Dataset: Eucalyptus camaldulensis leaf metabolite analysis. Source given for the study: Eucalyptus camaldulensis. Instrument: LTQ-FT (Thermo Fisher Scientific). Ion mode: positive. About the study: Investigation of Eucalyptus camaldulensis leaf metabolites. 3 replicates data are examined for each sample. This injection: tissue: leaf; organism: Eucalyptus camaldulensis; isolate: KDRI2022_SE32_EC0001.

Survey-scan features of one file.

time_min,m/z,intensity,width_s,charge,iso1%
25.61,487.191,1.6e4,10,-,-
25.61,487.186,1.5e4,14,-,-
25.61,656.220,1.2e4,18,-,-
25.61,465.254,1.1e4,10,-,-
25.64,716.321,7.4e4,13,2,66
25.64,929.463,6.1e4,12,1,58
25.64,948.435,5.6e4,10,2,89
25.64,951.382,5.4e4,10,1,35
25.64,721.390,4.2e4,10,1,23
25.64,597.276,2.9e4,8,-,-
25.64,946.427,2.4e4,10,1,52
25.64,374.218,2.3e4,10,-,-
25.64,587.293,1.8e4,10,-,-
25.64,1125.485,1.7e4,10,-,-
25.64,841.281,1.5e4,8,-,-
25.64,819.331,1.3e4,8,-,-
25.64,716.286,1.2e4,10,2,84
25.64,1181.553,1.1e4,8,-,-
25.64,948.876,1.1e4,8,-,-
25.64,929.403,1.1e4,8,-,-
25.67,841.263,5.1e4,12,1,46
25.67,482.254,4.4e4,10,-,-
25.67,661.255,4.4e4,12,2,79
25.67,309.998,3.5e4,31,-,-
25.67,893.370,3.2e4,10,2,123
25.67,951.476,2.4e4,10,-,-
25.67,499.193,2.3e4,10,-,-
25.67,836.308,2.0e4,12,1,50
25.67,836.341,1.9e4,10,-,-
25.67,1305.542,1.6e4,8,-,-
25.67,842.299,1.6e4,12,-,-
25.67,843.456,1.3e4,34,1,60
25.67,372.134,1.2e4,12,-,-
25.71,355.103,7.0e4,16,1,17
25.71,377.085,5.4e4,14,1,11
25.71,429.142,3.0e4,10,2,34
25.71,471.184,2.8e4,16,-,-
25.71,549.186,2.3e4,16,-,-
25.71,731.181,2.0e4,10,-,-
25.71,355.094,1.4e4,12,-,-
25.74,293.120,3.7e4,14,-,-
25.74,372.120,1.6e4,14,-,-
25.82,579.206,1.3e4,8,-,-
25.82,569.185,1.1e4,8,-,-
25.85,501.198,3.5e4,10,-,-
25.85,472.179,3.0e4,12,-,-
25.85,271.188,1.6e4,23,-,-
25.88,517.226,2.3e4,15,-,-
25.88,699.176,1.7e4,12,-,-
25.88,347.170,1.5e4,9,-,-
25.88,512.271,1.1e4,9,-,-
25.88,811.375,1.1e4,31,-,-
25.88,811.922,1.1e4,39,-,-
25.91,677.194,1.8e4,12,-,-
25.91,694.221,1.8e4,13,-,-
25.91,755.348,1.6e4,18,-,-
25.94,404.234,2.9e4,15,-,-
25.94,378.025,2.6e4,16,-,-
25.94,413.179,1.4e4,18,-,-
25.96,795.363,5.1e4,15,1,48
25.96,409.190,4.9e4,13,1,22
25.96,388.194,3.0e4,6,-,-
25.96,404.217,2.7e4,15,-,-
25.96,791.412,1.1e4,8,-,-
25.99,795.336,7.5e4,13,1,37
25.99,799.375,1.8e4,11,-,-
25.99,437.157,1.8e4,9,-,-
25.99,449.173,1.5e4,11,-,-
25.99,852.339,1.2e4,6,-,-
26.02,409.172,6.6e4,16,1,27
26.02,471.132,6.0e4,13,1,30
26.02,852.389,5.7e4,8,1,35
26.02,406.175,4.6e4,11,2,36
26.02,599.273,4.3e4,9,2,50
26.02,995.478,4.3e4,13,1,49
26.02,835.361,3.9e4,8,-,-
26.02,790.381,3.9e4,9,1,46
26.02,773.357,3.7e4,9,1,46
26.02,207.138,3.1e4,9,-,-
26.02,830.405,3.1e4,6,-,-
26.02,557.185,3.1e4,11,-,-
26.02,643.358,3.0e4,15,1,35
26.02,943.381,2.8e4,9,-,-
26.02,379.039,2.6e4,41,-,-
26.02,254.105,2.4e4,15,-,-
26.02,857.293,2.4e4,9,1,55
26.02,741.369,2.4e4,9,-,-
26.02,315.071,2.3e4,11,-,-
26.02,373.150,1.9e4,8,-,-
26.02,408.223,1.7e4,6,-,-
26.02,449.152,1.6e4,8,-,-
26.02,355.173,1.5e4,21,-,-
26.02,477.159,1.3e4,18,-,-
26.02,432.260,1.3e4,9,-,-
26.02,463.215,1.1e4,9,-,-
26.04,400.218,4.3e4,5,-,-
26.04,377.042,3.4e4,19,-,-
26.04,444.208,2.7e4,11,-,-
26.04,472.203,2.6e4,8,-,-
26.04,369.191,1.9e4,14,-,-
26.04,597.268,1.7e4,6,-,-
26.04,380.028,1.3e4,18,-,-
26.04,225.149,1.2e4,16,-,-
26.07,791.370,7.2e4,9,1,47
26.07,786.414,4.1e4,8,-,-
26.07,791.326,1.9e4,8,-,-
26.07,436.291,1.2e4,8,-,-
26.07,849.375,1.2e4,11,-,-
26.07,519.245,1.1e4,6,-,-
26.09,538.251,4.5e4,10,1,17
26.09,543.206,4.3e4,10,-,-
26.09,441.234,3.2e4,8,-,-
26.09,503.213,2.3e4,10,-,-
26.09,404.170,1.8e4,13,-,-
26.09,473.191,1.8e4,12,-,-
26.09,311.995,1.7e4,32,-,-
26.09,786.372,1.2e4,8,-,-
26.09,400.224,1.1e4,10,-,-
26.12,787.360,2.3e4,12,-,-
26.12,757.365,2.2e4,12,-,-
26.12,782.404,1.4e4,9,-,-
26.15,369.119,2.8e4,13,-,-
26.15,366.213,2.3e4,15,-,-
26.15,252.099,1.1e4,12,-,-
26.18,463.216,6.4e4,10,1,16
26.18,441.234,6.1e4,8,1,20
26.18,371.168,6.1e4,15,-,-
26.18,349.186,3.5e4,12,-,-
26.18,325.140,3.5e4,13,-,-
26.18,458.260,2.6e4,12,-,-
26.18,347.122,2.4e4,10,-,-
26.18,333.191,2.3e4,12,-,-
26.18,355.173,2.1e4,8,-,-
26.18,547.143,2.0e4,8,-,-
26.18,441.220,1.4e4,8,-,-
26.18,751.338,1.3e4,8,-,-
26.18,350.218,1.3e4,10,-,-
26.18,753.354,1.2e4,8,-,-
26.18,405.162,1.2e4,14,-,-
26.18,405.180,1.1e4,11,-,-
26.18,542.187,1.1e4,8,-,-
26.22,1111.348,1.4e4,13,-,-
26.22,843.456,1.1e4,19,-,-
26.29,235.177,4.3e4,20,-,-
26.32,463.179,6.5e4,19,-,-
26.32,271.188,1.5e4,33,-,-
26.35,458.224,4.7e4,22,-,-
26.35,613.250,2.7e4,8,-,-
26.35,635.232,2.3e4,8,-,-
26.35,630.277,2.2e4,10,-,-
26.37,515.211,1.8e4,23,-,-
26.37,432.281,1.3e4,8,-,-
26.40,298.186,7.4e4,9,-,-
26.40,587.294,5.3e4,11,1,25
26.40,1279.388,3.8e4,13,1,83
26.40,303.135,2.6e4,11,-,-
26.40,298.180,2.0e4,13,-,-
26.40,583.295,1.9e4,9,-,-
26.40,537.316,1.7e4,11,-,-
26.40,464.183,1.5e4,37,-,-
26.40,510.255,1.4e4,19,-,-
26.43,526.250,6.5e4,11,1,31
26.43,369.152,5.1e4,19,-,-
26.43,531.205,5.0e4,9,1,29
26.43,649.305,4.4e4,7,1,33
26.43,364.197,4.1e4,19,-,-
26.43,727.264,4.1e4,7,-,-
26.43,655.280,3.4e4,9,-,-
26.43,375.116,2.8e4,15,-,-
26.43,335.134,2.5e4,9,-,-
26.43,329.160,2.5e4,17,-,-
26.43,558.219,2.5e4,13,-,-
26.43,563.174,2.4e4,13,-,-
26.43,375.123,2.1e4,21,-,-
26.43,491.213,1.8e4,11,-,-
26.43,699.308,1.5e4,8,-,-
26.43,459.227,1.4e4,28,-,-
26.43,1102.702,1.3e4,30,-,-
26.46,721.293,6.6e4,11,1,19
26.46,353.136,2.2e4,13,-,-
26.46,705.284,2.2e4,8,-,-
26.46,839.305,1.9e4,10,-,-
26.46,347.162,1.7e4,13,1,23
26.46,715.316,1.5e4,13,-,-
26.46,743.231,1.4e4,12,-,-
26.46,839.338,1.3e4,8,-,-
26.46,509.224,1.3e4,8,-,-
26.46,249.206,1.2e4,25,-,-
26.50,380.036,7.6e4,11,-,-
26.50,308.003,6.2e4,8,1,14
26.50,531.211,4.6e4,8,1,32
26.50,378.030,2.9e4,10,-,-
26.50,767.372,2.9e4,10,-,-
26.50,311.995,2.3e4,33,-,-
26.50,609.272,2.3e4,101,-,-
26.50,353.139,2.1e4,10,-,-
26.50,601.246,2.0e4,8,-,-
26.50,833.365,2.0e4,10,-,-
26.50,625.277,1.1e4,28,-,-
26.53,293.120,2.7e4,12,-,-
26.53,660.278,2.6e4,10,2,46
26.53,428.162,2.5e4,10,-,-
26.53,946.427,2.3e4,8,-,-
26.53,833.332,2.2e4,12,-,-
26.53,657.792,1.8e4,8,-,-
26.53,361.148,1.7e4,12,-,-
26.53,834.350,1.6e4,10,-,-
26.53,677.339,1.6e4,8,-,-
26.53,811.401,1.4e4,21,-,-
26.53,828.377,1.2e4,10,-,-
26.56,331.173,5.3e4,8,-,-
26.56,828.424,4.9e4,12,1,62
26.56,484.207,4.9e4,8,2,44
26.56,716.321,4.2e4,12,-,-
26.56,487.199,3.9e4,14,1,19
26.56,951.382,3.1e4,8,-,-
26.56,309.191,3.0e4,6,-,-
26.56,795.400,3.0e4,10,-,-
26.56,482.244,2.6e4,12,-,-
26.56,435.221,2.6e4,14,-,-
26.56,356.192,1.8e4,10,-,-
26.56,425.175,1.8e4,8,-,-
26.56,361.184,1.5e4,8,-,-
26.56,551.212,1.4e4,16,-,-
26.59,507.114,2.7e4,12,-,-
26.59,549.187,1.8e4,21,-,-
26.59,249.206,1.2e4,41,-,-
26.63,411.163,2.9e4,15,-,-
26.66,406.208,3.1e4,14,-,-
26.66,431.153,2.4e4,12,-,-
26.66,417.176,1.5e4,12,-,-
26.66,452.221,1.1e4,8,-,-
26.70,452.213,7.5e4,8,1,29
26.70,435.187,3.8e4,10,-,-
26.70,441.233,3.3e4,33,-,-
26.70,457.154,2.1e4,10,-,-
26.70,810.903,2.0e4,65,-,-
26.70,585.180,1.9e4,8,-,-
26.70,580.225,1.9e4,13,-,-
26.70,452.199,1.7e4,10,-,-
26.70,563.198,1.4e4,11,-,-
26.70,426.198,1.2e4,10,-,-
26.77,857.244,6.3e4,11,2,68
26.77,479.249,3.9e4,8,-,-
26.77,501.232,1.7e4,8,-,-
26.77,496.276,1.5e4,8,-,-
26.77,857.194,1.4e4,8,2,99
26.81,487.145,3.7e4,10,-,-
26.81,271.188,2.1e4,28,-,-
26.81,355.103,1.7e4,8,-,-
26.81,542.151,1.4e4,8,-,-
26.84,455.153,1.6e4,11,-,-
26.84,450.198,1.5e4,11,-,-
26.84,487.224,1.1e4,13,-,-
26.87,400.218,1.6e4,7,-,-
26.87,236.185,1.1e4,7,-,-
26.89,617.375,2.7e4,12,-,-
26.89,549.159,2.6e4,9,-,-
26.89,544.203,2.3e4,9,-,-
26.89,331.165,2.2e4,18,-,-
26.89,309.184,1.7e4,18,-,-
26.89,565.347,1.6e4,16,-,-
26.89,326.210,1.1e4,20,-,-
26.93,639.357,1.9e4,12,-,-
26.95,326.218,6.3e4,18,1,13
26.95,457.205,5.7e4,7,-,-
26.95,387.129,3.9e4,10,-,-
26.98,420.187,2.6e4,10,-,-
26.98,452.249,2.5e4,10,1,24
26.98,512.271,2.2e4,10,-,-
26.98,526.229,1.9e4,12,-,-
26.98,531.184,1.5e4,9,-,-
26.98,430.265,1.1e4,9,-,-
26.98,457.191,1.1e4,12,-,-
27.01,501.195,3.9e4,13,1,21
27.01,435.227,1.2e4,25,-,-
27.04,457.205,6.2e4,5,1,34
27.04,409.111,3.7e4,16,1,17
27.04,496.240,3.4e4,14,1,22
27.04,534.255,3.3e4,9,-,-
27.04,556.238,2.6e4,9,-,-
27.04,425.143,1.9e4,9,-,-
27.07,380.033,7.4e4,125,-,-
27.07,463.179,5.7e4,48,-,-
27.07,505.193,5.4e4,11,1,25
27.07,458.224,4.7e4,18,1,21
27.07,309.998,3.9e4,59,-,-
27.07,404.156,3.2e4,16,1,20
27.07,379.039,2.8e4,19,1,12
27.07,311.995,1.9e4,61,-,-
27.07,369.119,1.6e4,13,-,-
27.07,471.184,1.3e4,14,1,34
27.10,487.182,2.4e4,13,1,18
27.10,431.153,2.1e4,13,-,-
27.10,441.103,2.0e4,11,-,-
27.10,426.198,1.4e4,11,-,-
27.14,376.028,2.7e4,7,1,14
27.16,434.203,7.2e4,11,-,-
27.16,340.161,1.4e4,16,-,-
27.16,609.216,1.3e4,9,-,-
27.19,439.158,4.3e4,11,1,28
27.19,345.116,1.5e4,7,-,-
27.22,487.216,7.3e4,16,1,21
27.22,435.221,6.6e4,28,1,15
27.22,429.137,2.0e4,7,-,-
27.22,271.188,1.3e4,7,-,-
27.25,482.260,6.6e4,16,-,-
27.25,470.166,4.7e4,9,-,-
27.25,475.122,3.0e4,12,-,-
27.25,236.184,2.6e4,23,-,-
27.25,376.034,1.7e4,11,-,-
27.25,515.211,1.7e4,12,-,-
27.25,435.207,1.6e4,21,-,-
27.25,424.182,1.3e4,7,-,-
27.25,510.255,1.3e4,9,-,-
27.28,496.276,3.7e4,12,1,18
27.28,501.231,2.8e4,11,1,35
27.28,407.155,2.1e4,14,-,-
27.31,438.234,7.3e4,9,1,21
27.31,458.224,4.2e4,23,-,-
27.31,565.156,4.1e4,11,-,-
27.31,421.207,3.6e4,9,-,-
27.31,236.185,1.9e4,7,-,-
27.31,540.613,1.5e4,41,-,-
27.31,271.188,1.5e4,7,-,-
27.31,429.137,1.4e4,5,-,-
27.31,443.176,1.4e4,9,-,-
27.31,438.221,1.4e4,9,-,-
27.34,579.206,4.9e4,14,1,28
27.34,235.177,4.6e4,36,-,-
27.34,379.039,2.5e4,13,-,-
27.37,574.250,2.1e4,13,-,-
27.40,667.186,1.8e4,13,-,-
27.40,457.168,1.8e4,7,-,-
27.40,645.204,1.7e4,11,-,-
27.40,525.195,1.2e4,9,-,-
27.40,483.150,1.2e4,11,-,-
27.43,503.210,1.7e4,13,-,-
27.43,481.229,1.3e4,13,-,-
27.43,662.230,1.2e4,9,-,-
27.43,309.191,1.2e4,15,-,-
27.43,577.190,1.2e4,11,-,-
27.46,558.255,5.0e4,11,1,33
27.49,346.132,2.0e4,9,-,-
27.52,331.173,2.3e4,11,-,-
27.52,309.191,1.8e4,10,-,-
27.52,510.234,1.4e4,8,-,-
27.55,518.224,5.7e4,12,-,-
27.55,523.179,5.3e4,12,1,32
27.55,483.187,1.7e4,11,1,42
27.58,458.224,3.7e4,19,-,-
27.58,374.216,2.8e4,14,-,-
27.58,517.226,1.7e4,14,-,-
27.58,450.198,1.7e4,15,-,-
27.58,331.174,1.7e4,12,-,-
27.58,539.213,1.5e4,12,-,-
27.58,627.157,1.2e4,8,-,-
27.62,457.169,4.9e4,12,1,21
27.62,452.213,3.5e4,14,1,25
27.62,247.613,2.1e4,12,-,-
27.62,455.153,1.8e4,8,-,-
27.62,472.276,1.3e4,17,-,-
27.62,491.337,1.1e4,27,-,-
27.65,333.191,7.3e4,6,-,-
27.65,489.234,6.6e4,17,1,26
27.65,463.179,5.8e4,22,-,-
27.65,365.085,4.1e4,8,-,-
27.65,687.358,3.8e4,13,-,-
27.65,389.218,3.0e4,10,-,-
27.65,372.678,3.0e4,20,2,36
27.65,749.329,2.4e4,15,-,-
27.65,693.220,1.8e4,10,-,-
27.65,477.232,1.7e4,19,-,-
27.65,352.165,1.7e4,18,-,-
27.65,487.216,1.6e4,17,-,-
27.65,843.457,1.6e4,18,-,-
27.65,417.144,1.4e4,15,-,-
27.65,409.184,1.3e4,12,-,-
27.65,298.189,1.1e4,18,-,-
27.69,396.200,3.8e4,18,1,27
27.69,355.173,2.9e4,12,-,-
27.69,350.218,2.4e4,10,-,-
27.69,360.130,2.3e4,8,-,-
27.69,695.306,2.3e4,8,-,-
27.69,709.341,1.8e4,13,-,-
27.69,682.403,1.7e4,13,-,-
27.69,547.107,1.6e4,13,-,-
27.69,861.399,1.6e4,8,2,101
27.72,525.125,5.6e4,15,1,28
27.72,684.317,4.3e4,13,2,82
27.72,374.208,3.3e4,11,-,-
27.72,355.094,3.2e4,15,-,-
27.72,343.173,3.0e4,13,-,-
27.72,676.361,2.2e4,13,2,63
27.72,810.402,2.1e4,58,1,37
27.72,684.839,2.1e4,11,-,-
27.72,518.237,1.9e4,24,2,44
27.72,842.454,1.8e4,8,-,-
27.72,355.107,1.7e4,12,-,-
27.72,850.467,1.6e4,11,-,-
